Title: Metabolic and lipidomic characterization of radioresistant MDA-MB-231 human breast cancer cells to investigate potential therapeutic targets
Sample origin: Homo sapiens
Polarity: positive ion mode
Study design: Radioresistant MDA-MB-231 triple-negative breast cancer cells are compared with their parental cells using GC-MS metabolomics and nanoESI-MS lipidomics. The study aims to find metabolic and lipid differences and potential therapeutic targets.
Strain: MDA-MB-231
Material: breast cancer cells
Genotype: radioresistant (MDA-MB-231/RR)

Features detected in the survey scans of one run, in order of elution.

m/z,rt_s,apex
613.0,117,3.2e4
734.5,117,3.1e4
686.2,117,2.6e4
762.7,117,2.5e4
550.7,117,2.2e4
720.6,117,3.7e4
579.1,117,3.5e4
1019.9,117,2.1e4
563.0,117,4.3e4
591.0,117,2.5e4
599.1,117,2.1e4
752.5,117,2.1e4
584.5,117,2.9e4
733.4,117,2.4e4
639.2,117,2.2e4
704.2,117,2.4e4
825.2,117,2.3e4
827.4,117,2.1e4
585.4,118,4.3e4
702.5,118,2.2e4
782.8,118,2.1e4
718.7,118,2.1e4
720.4,118,4.1e4
1015.7,118,2.2e4
811.4,118,2.0e4
533.2,118,2.0e4
1169.5,118,2.1e4
687.2,118,2.1e4
632.6,118,2.3e4
579.9,118,2.5e4
987.3,118,2.1e4
628.4,118,2.0e4
1014.6,119,2.3e4
768.4,119,3.0e4
821.4,119,2.4e4
823.6,119,2.3e4
596.1,119,2.8e4
831.0,119,2.1e4
845.4,119,2.3e4
584.3,119,2.1e4
